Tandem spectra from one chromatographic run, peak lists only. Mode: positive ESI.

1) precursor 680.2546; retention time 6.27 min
311.1250; 3.1 | 321.1076; 4.0 | 337.1045; 38.8 | 338.1071; 16.5 | 363.1226; 3.5
365.1355; 100.0 | 366.1400; 27.5 | 367.1374; 4.5 | 381.1255; 4.7

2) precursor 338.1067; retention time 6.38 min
105.0349; 60.7 | 107.0437; 26.3 | 149.0602; 83.9 | 151.0611; 20.0 | 161.0918; 26.8
200.9799; 20.7 | 201.0103; 30.3 | 215.0206; 18.3 | 217.0168; 18.5 | 219.0170; 53.4
233.0346; 20.7 | 267.1166; 19.8 | 296.1414; 31.9 | 338.1057; 100.0

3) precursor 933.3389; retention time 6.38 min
619.2232; 100.0 | 620.2288; 35.1 | 621.2244; 13.6 | 637.2339; 12.3 | 638.2386; 8.1
669.3271; 4.9

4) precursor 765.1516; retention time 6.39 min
337.1024; 3.1 | 371.0821; 4.0 | 451.0358; 42.0 | 452.0398; 8.0 | 469.0463; 100.0
470.0502; 18.9 | 471.0421; 8.4

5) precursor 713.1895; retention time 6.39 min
149.0601; 3.7 | 285.0638; 3.9 | 337.1032; 9.3 | 338.1090; 3.6 | 371.0757; 3.6
389.0914; 9.5 | 399.0733; 100.0 | 400.0775; 20.2 | 402.0534; 6.7 | 411.0597; 7.1
417.0845; 60.5 | 418.0871; 13.1 | 420.0637; 5.5 | 469.0484; 3.5

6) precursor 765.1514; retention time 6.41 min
389.0892; 4.0 | 451.0360; 38.8 | 452.0385; 6.3 | 469.0468; 100.0 | 470.0479; 22.0
471.0478; 9.6

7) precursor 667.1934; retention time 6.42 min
149.0574; 4.2 | 334.0988; 4.4 | 337.1033; 20.2 | 338.1050; 3.8 | 351.1186; 29.0
353.0775; 100.0 | 354.0804; 14.7 | 355.0760; 4.7 | 355.2137; 6.0 | 373.2261; 16.4
374.2264; 4.7 | 391.2374; 8.4 | 665.4359; 6.7

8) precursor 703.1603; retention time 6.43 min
149.0587; 6.7 | 184.0720; 3.0 | 215.0208; 3.2 | 285.0622; 4.7 | 385.0900; 3.0
389.0452; 30.7 | 390.0473; 6.4 | 391.0443; 11.2 | 407.0551; 100.0 | 408.0577; 18.0
409.0522; 26.1 | 410.0547; 3.9

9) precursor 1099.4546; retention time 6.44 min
337.1063; 24.0 | 339.1023; 5.1 | 357.2221; 5.2 | 471.1277; 6.3 | 473.0151; 12.9
474.0290; 4.0 | 491.0265; 38.3 | 537.2874; 4.4 | 555.0043; 3.9 | 740.9737; 4.1
788.2383; 4.1 | 874.1215; 4.7 | 1039.4277; 4.3 | 1099.4612; 100.0

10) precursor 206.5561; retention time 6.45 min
105.0330; 100.0 | 106.0361; 29.9 | 116.9971; 7.5 | 147.1148; 7.4 | 147.9822; 24.0
160.9881; 31.4 | 161.9921; 10.9 | 178.9997; 42.4 | 181.0360; 9.7 | 184.0038; 20.5
189.0423; 6.5 | 197.0099; 75.6 | 199.0436; 8.7 | 202.0108; 16.6

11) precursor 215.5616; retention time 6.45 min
77.0375; 6.4 | 105.0339; 100.0 | 105.0675; 4.6 | 106.0345; 5.1 | 147.9877; 6.0
149.9882; 3.7 | 160.9898; 44.1 | 165.9925; 3.9 | 179.0006; 66.3 | 184.0038; 11.8
197.0111; 73.3 | 199.0139; 9.2 | 199.0485; 6.5 | 202.0125; 20.3

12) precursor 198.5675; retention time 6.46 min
101.0221; 13.0 | 102.0250; 7.6 | 105.0323; 100.0 | 119.0310; 9.9 | 120.0325; 6.6
128.0461; 7.3 | 138.0488; 6.8 | 147.9849; 7.0 | 163.0219; 23.3 | 178.9967; 6.7
179.0673; 7.6 | 181.0339; 55.8 | 182.0351; 13.2 | 183.0292; 16.2

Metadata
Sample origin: Homo sapiens
MS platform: maXis
Study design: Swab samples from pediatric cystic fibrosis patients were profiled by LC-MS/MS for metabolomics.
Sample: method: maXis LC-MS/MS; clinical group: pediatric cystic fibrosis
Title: Pediatric CF samples
